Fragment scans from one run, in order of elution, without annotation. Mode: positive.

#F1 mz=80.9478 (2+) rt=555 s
strong (>30%): 54.0342 80.9479
medium (5-30%): 79.0543

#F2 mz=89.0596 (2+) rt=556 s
strong (>30%): 72.0808 89.0597
medium (5-30%): 55.0545 58.0289 72.0444
weak (<5%): 84.3794

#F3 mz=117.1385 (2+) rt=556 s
strong (>30%): 58.0654 72.0808 100.1120 117.1386
medium (5-30%): 73.0841

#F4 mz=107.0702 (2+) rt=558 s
strong (>30%): 89.0597
medium (5-30%): 63.0442
weak (<5%): 66.0341 91.0542 105.0700

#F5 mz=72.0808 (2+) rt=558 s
strong (>30%): 72.0808
weak (<5%): 55.0546 57.0576

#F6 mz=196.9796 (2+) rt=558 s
strong (>30%): 62.9819 130.0001 171.0004
medium (5-30%): 80.9478
weak (<5%): 152.1434 196.9797

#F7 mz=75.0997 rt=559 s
strong (>30%): 75.0998

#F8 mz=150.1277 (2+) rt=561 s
strong (>30%): 150.1278
medium (5-30%): 94.0652 135.1043
weak (<5%): 105.0699 106.0651 108.0807 109.0887 122.0601 122.0965 148.1121

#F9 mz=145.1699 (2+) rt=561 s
strong (>30%): 58.0654 100.1121
medium (5-30%): 72.0808 121.9662 145.1700

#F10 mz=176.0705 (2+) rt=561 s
strong (>30%): 98.0237 176.0706
weak (<5%): 62.9819 91.0542

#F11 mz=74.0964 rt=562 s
strong (>30%): 74.0964

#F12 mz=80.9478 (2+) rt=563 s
strong (>30%): 54.0342 80.9479
medium (5-30%): 79.0543

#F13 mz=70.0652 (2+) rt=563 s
strong (>30%): 70.0652
weak (<5%): 53.0025 53.0389 54.0341 55.0420 68.0496

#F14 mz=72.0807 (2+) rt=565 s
strong (>30%): 72.0808
weak (<5%): 55.0546 57.0576

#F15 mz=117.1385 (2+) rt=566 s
strong (>30%): 58.0654 72.0808 100.1120
medium (5-30%): 73.0841 117.1386

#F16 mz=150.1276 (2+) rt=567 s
strong (>30%): 150.1277
medium (5-30%): 135.1042
weak (<5%): 94.0651 105.0699 106.0651 108.0808 109.0886 122.0600 122.0964 148.1121

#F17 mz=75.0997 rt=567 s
strong (>30%): 75.0998

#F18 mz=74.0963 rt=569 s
strong (>30%): 74.0964

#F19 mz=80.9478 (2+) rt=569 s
strong (>30%): 54.0342 80.9478
medium (5-30%): 79.0542
weak (<5%): 53.0389

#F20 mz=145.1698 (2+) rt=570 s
strong (>30%): 58.0654 100.1120 121.9661
medium (5-30%): 72.0808 145.1699
weak (<5%): 62.9292

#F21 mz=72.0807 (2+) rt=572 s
strong (>30%): 72.0808
weak (<5%): 55.0546 57.0575

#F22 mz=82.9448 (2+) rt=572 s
strong (>30%): 55.0545 56.0498 82.9448

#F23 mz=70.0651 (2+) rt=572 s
strong (>30%): 70.0652
weak (<5%): 53.0026 53.0389 55.0420 68.0496

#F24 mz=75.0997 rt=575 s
strong (>30%): 75.0998
weak (<5%): 75.0553

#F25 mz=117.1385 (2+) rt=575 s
strong (>30%): 58.0654 72.0808 100.1120
medium (5-30%): 73.0841 117.1386

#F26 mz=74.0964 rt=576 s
strong (>30%): 74.0964

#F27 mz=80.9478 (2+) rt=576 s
strong (>30%): 80.9479
medium (5-30%): 54.0342 79.0542
weak (<5%): 53.0390 53.2004 60.2843 77.3246 89.5037 89.9748 92.5231

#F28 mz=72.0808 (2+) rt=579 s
strong (>30%): 72.0808
weak (<5%): 55.0546 57.0576

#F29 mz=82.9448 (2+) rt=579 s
strong (>30%): 55.0546 56.0498 82.9449

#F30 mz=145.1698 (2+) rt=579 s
strong (>30%): 58.0654 100.1120 121.9662
medium (5-30%): 62.9292 72.0808 145.1700

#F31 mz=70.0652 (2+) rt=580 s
strong (>30%): 70.0652
weak (<5%): 53.0026 53.0389 55.0420 68.0496

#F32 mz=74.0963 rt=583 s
strong (>30%): 74.0964

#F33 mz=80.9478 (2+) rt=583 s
strong (>30%): 54.0342 80.9479
medium (5-30%): 79.0542
weak (<5%): 53.0389

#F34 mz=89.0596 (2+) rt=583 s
strong (>30%): 72.0808 89.0597
medium (5-30%): 58.0290 71.0686 72.0444
weak (<5%): 81.6295 91.9412

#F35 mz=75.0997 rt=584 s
strong (>30%): 75.0998
weak (<5%): 75.0553

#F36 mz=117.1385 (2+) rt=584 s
strong (>30%): 58.0654 72.0808 100.1120
medium (5-30%): 73.0841 117.1386

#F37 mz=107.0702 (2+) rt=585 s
strong (>30%): 89.0597
medium (5-30%): 63.0442
weak (<5%): 91.6212 91.6236 107.0702

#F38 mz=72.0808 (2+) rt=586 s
strong (>30%): 72.0808
weak (<5%): 55.0545 57.0576

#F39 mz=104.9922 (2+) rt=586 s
strong (>30%): 87.0441 95.0492 103.0541
medium (5-30%): 61.0286 62.9293 86.8890 95.2085 100.0821 107.0422 122.6708

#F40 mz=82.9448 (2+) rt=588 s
strong (>30%): 55.0546 56.0498 82.9449

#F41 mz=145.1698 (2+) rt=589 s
strong (>30%): 58.0654 100.1120 121.9661
medium (5-30%): 62.9292 72.0808 145.1699
weak (<5%): 128.1433

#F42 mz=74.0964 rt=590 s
strong (>30%): 74.0964

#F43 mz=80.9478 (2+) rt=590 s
strong (>30%): 80.9479
medium (5-30%): 54.0342 79.0542
weak (<5%): 54.4848 56.8151 62.9619 70.5602 73.0396 74.1290 86.4711

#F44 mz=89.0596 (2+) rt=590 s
strong (>30%): 72.0808 89.0597
medium (5-30%): 58.0290 72.0444 91.6225
weak (<5%): 55.0546 60.7769 71.0685 74.0050 75.6963

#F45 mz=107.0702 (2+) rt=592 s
strong (>30%): 89.0597
medium (5-30%): 63.0442
weak (<5%): 91.0541 107.0732

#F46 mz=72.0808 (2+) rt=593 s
strong (>30%): 72.0808
weak (<5%): 55.0546 57.0576

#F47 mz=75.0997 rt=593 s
strong (>30%): 75.0998

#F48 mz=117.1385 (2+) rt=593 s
strong (>30%): 58.0654 72.0808 100.1120 117.1386
medium (5-30%): 73.0841

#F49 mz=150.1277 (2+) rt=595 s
strong (>30%): 150.1278
medium (5-30%): 135.1043
weak (<5%): 94.0651 105.0699 107.0855 108.0807 109.0886 121.0886 122.0965 148.1121

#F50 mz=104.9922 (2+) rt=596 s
strong (>30%): 61.0286 79.0542 87.0440 95.0491 103.0543
medium (5-30%): 54.4853 80.0932 89.7623 110.4545 116.8808

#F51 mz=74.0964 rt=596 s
strong (>30%): 74.0964
weak (<5%): 74.0600

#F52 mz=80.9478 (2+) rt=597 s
strong (>30%): 80.9479
medium (5-30%): 54.0342 79.0543
weak (<5%): 53.0389 58.8815 69.0236 91.9759 93.7697 96.1455 97.5387

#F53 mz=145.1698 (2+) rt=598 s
strong (>30%): 58.0654 100.1121 121.9662
medium (5-30%): 62.9293 72.0808 145.1700

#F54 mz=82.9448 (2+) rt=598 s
strong (>30%): 55.0546 82.9449
medium (5-30%): 56.0498

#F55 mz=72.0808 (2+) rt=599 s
strong (>30%): 72.0808
weak (<5%): 55.0546 57.0576

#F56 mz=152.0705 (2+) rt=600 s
strong (>30%): 134.0601 152.0706
medium (5-30%): 124.0757
weak (<5%): 96.0808 109.1012

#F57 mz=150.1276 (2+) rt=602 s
strong (>30%): 150.1277
medium (5-30%): 135.1042
weak (<5%): 56.0498 104.0528 105.0699 108.0807 109.0886 122.0964 133.0318 148.1120

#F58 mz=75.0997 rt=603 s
strong (>30%): 75.0998
weak (<5%): 75.0634

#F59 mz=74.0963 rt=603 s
strong (>30%): 74.0964
weak (<5%): 74.0600

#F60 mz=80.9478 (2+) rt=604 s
strong (>30%): 80.9478
medium (5-30%): 54.0342 79.0542
weak (<5%): 53.0389 58.0602 61.2259 72.5094 77.1069 91.6219 95.7917

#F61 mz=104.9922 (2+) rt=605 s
strong (>30%): 61.0285 62.0139 62.9292 79.0541 87.0441 95.0491 103.0541
medium (5-30%): 68.0149 86.3913 110.9327

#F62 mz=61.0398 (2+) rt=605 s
strong (>30%): 61.0399

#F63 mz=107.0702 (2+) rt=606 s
strong (>30%): 89.0597
medium (5-30%): 63.0443
weak (<5%): 79.0543 91.0544

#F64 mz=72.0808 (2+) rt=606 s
strong (>30%): 72.0808
weak (<5%): 55.0546 57.0576

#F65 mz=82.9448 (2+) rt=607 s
strong (>30%): 55.0546 82.9449
medium (5-30%): 56.0498

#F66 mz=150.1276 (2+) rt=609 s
strong (>30%): 150.1277
medium (5-30%): 56.0498 104.0528 133.0318 135.1042
weak (<5%): 61.0109 102.0549 105.0698 109.0886 122.0964

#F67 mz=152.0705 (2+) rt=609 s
strong (>30%): 134.0600 152.0706
medium (5-30%): 124.0757

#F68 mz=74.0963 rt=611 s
strong (>30%): 74.0964
weak (<5%): 74.0601

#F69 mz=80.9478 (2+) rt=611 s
strong (>30%): 80.9478
medium (5-30%): 53.0389 54.0341 79.0542
weak (<5%): 50.6540 52.7568 66.6117 70.0063 73.5317 73.5591

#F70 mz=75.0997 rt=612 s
strong (>30%): 75.0998
weak (<5%): 75.0634

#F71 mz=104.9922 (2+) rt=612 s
strong (>30%): 79.0542 87.0441 95.0491 103.0543
medium (5-30%): 56.6477 61.0286 64.1251 64.1907 84.5132 88.4248

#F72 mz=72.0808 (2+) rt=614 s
strong (>30%): 72.0808
weak (<5%): 55.0545 57.0576

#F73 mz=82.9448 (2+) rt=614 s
strong (>30%): 55.0546
medium (5-30%): 56.0498 82.9449

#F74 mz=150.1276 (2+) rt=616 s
strong (>30%): 150.1278
medium (5-30%): 135.1042
weak (<5%): 56.0498 104.0528 105.0699 108.0808 109.0886 121.0886 122.0964 148.1121

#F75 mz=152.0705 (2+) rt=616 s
strong (>30%): 134.0601 152.0706
medium (5-30%): 124.0757

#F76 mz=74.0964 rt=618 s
strong (>30%): 74.0964
weak (<5%): 74.0600

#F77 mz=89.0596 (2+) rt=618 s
strong (>30%): 72.0808 89.0596
medium (5-30%): 58.0290 72.0444
weak (<5%): 50.8788 61.9799 63.7587 72.7830 107.1115 109.5355

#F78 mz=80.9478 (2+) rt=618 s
strong (>30%): 80.9478
medium (5-30%): 53.0389 54.0342 79.0542
weak (<5%): 60.0089 61.9390 63.0768 71.1520 91.6223 99.9276

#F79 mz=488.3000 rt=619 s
strong (>30%): 74.0964

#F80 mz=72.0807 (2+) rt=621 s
strong (>30%): 72.0808
weak (<5%): 55.0546 57.0576

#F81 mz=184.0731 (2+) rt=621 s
strong (>30%): 86.0963 124.9998 184.0732
medium (5-30%): 60.0810 125.1073
weak (<5%): 72.0807 113.1072

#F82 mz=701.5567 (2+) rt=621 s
strong (>30%): 184.0732
medium (5-30%): 86.0964 124.9998

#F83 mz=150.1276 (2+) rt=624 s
strong (>30%): 150.1278
medium (5-30%): 135.1043
weak (<5%): 94.0651 105.0699 107.0855 108.0808 109.0886 121.0886 122.0965 148.1121

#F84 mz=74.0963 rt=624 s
strong (>30%): 74.0964
weak (<5%): 74.0600

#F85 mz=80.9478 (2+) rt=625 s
strong (>30%): 80.9478
medium (5-30%): 53.0389 54.0342 79.0542 91.6215
weak (<5%): 55.0742 88.6145 90.0106 91.6246 97.6479

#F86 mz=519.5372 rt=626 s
strong (>30%): 242.2839
weak (<5%): 71.0856

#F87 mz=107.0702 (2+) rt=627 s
strong (>30%): 89.0597
medium (5-30%): 63.0442

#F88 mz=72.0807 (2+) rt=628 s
strong (>30%): 72.0808
weak (<5%): 55.0546 57.0576

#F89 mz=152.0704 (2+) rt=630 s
strong (>30%): 134.0601 152.0706
medium (5-30%): 124.0757

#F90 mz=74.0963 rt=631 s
strong (>30%): 74.0964
weak (<5%): 74.0600

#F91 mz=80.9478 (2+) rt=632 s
strong (>30%): 80.9479
medium (5-30%): 53.0389 54.0341 79.0543
weak (<5%): 50.9029 56.2473 62.6323 68.7043 79.2788 90.3693

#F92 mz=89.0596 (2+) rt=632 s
strong (>30%): 89.0597
medium (5-30%): 58.0289 72.0809
weak (<5%): 54.2749 54.4353 65.9138 72.0444 80.5230 91.6223 95.0061

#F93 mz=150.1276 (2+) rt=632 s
strong (>30%): 150.1277
medium (5-30%): 135.1042
weak (<5%): 56.0498 105.0699 107.0855 108.0807 109.0886 121.0887 122.0964 148.1121

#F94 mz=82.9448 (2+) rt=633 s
strong (>30%): 55.0546 82.9449
medium (5-30%): 56.0498

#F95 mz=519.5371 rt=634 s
strong (>30%): 242.2840

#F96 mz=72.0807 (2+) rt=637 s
strong (>30%): 72.0808
weak (<5%): 55.0546 57.0576

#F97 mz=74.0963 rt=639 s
strong (>30%): 74.0964
weak (<5%): 74.0600

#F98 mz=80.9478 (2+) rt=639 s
strong (>30%): 80.9479
medium (5-30%): 54.0341 79.0542
weak (<5%): 50.2550 53.0389 53.5601 63.9473 64.1564 74.6178 96.7129

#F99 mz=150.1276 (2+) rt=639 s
strong (>30%): 150.1277
medium (5-30%): 109.0886 135.1042
weak (<5%): 94.0651 105.0699 107.0855 108.0807 121.0886 122.0964 148.1121

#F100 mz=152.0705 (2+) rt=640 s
strong (>30%): 134.0600 152.0706
medium (5-30%): 124.0757
weak (<5%): 96.0807

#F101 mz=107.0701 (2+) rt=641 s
strong (>30%): 89.0597 91.6222
weak (<5%): 63.0442 91.0541 107.0700

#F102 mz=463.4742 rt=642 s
strong (>30%): 214.2528

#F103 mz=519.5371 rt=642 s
strong (>30%): 242.2840

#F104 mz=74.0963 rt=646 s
strong (>30%): 74.0964
weak (<5%): 74.0600

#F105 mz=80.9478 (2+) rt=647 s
strong (>30%): 80.9479
medium (5-30%): 54.0342 79.0543
weak (<5%): 53.0389 63.6248

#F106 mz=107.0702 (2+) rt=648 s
strong (>30%): 89.0597
medium (5-30%): 91.6217

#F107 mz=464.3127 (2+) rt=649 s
strong (>30%): 214.2529 215.2563 292.2995 310.3100
medium (5-30%): 81.0699 84.0808 95.0855 98.9842 155.0105 390.2765

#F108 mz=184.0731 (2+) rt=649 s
strong (>30%): 86.0964 124.9999 184.0734
medium (5-30%): 60.0810 125.1074
weak (<5%): 72.0808 84.0808 98.0964 102.0913

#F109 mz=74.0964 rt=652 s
strong (>30%): 74.0964
weak (<5%): 74.0601

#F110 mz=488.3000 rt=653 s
strong (>30%): 74.0964

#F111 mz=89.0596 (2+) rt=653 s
strong (>30%): 89.0597
medium (5-30%): 58.0290 72.0808 91.6231
weak (<5%): 67.8354 72.0444 74.2376 76.9191 87.0041 91.6204

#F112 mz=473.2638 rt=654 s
strong (>30%): 59.0606

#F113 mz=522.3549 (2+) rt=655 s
strong (>30%): 104.1069 184.0733
medium (5-30%): 60.0810 86.0964 124.9998

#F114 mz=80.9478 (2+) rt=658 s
strong (>30%): 80.9479
medium (5-30%): 54.0342 79.0543
weak (<5%): 53.0389 66.1616 77.0316 84.3787 84.5048 91.6209 91.6234

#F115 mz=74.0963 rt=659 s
strong (>30%): 74.0965
weak (<5%): 74.0601

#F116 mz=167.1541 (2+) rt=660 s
strong (>30%): 122.0713 122.0965 124.1121 139.0979 150.1278 167.1543
medium (5-30%): 70.0652 72.0808 81.0447 96.0808

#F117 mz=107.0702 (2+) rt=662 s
strong (>30%): 89.0597
medium (5-30%): 63.0442 91.6224

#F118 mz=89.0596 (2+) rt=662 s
strong (>30%): 89.0597
medium (5-30%): 72.0445 72.0808 91.6209 91.6238
weak (<5%): 58.0291 70.0102 71.0686 83.9632 87.0041

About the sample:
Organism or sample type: Mus musculus
Instrument: Thermo Exactive Plus Orbitrap
Time: 9 h
Material: bone marrow-derived macrophages
Method: HILIC, positive mode
Treatment: LPS
Genotype: wild type
Sample: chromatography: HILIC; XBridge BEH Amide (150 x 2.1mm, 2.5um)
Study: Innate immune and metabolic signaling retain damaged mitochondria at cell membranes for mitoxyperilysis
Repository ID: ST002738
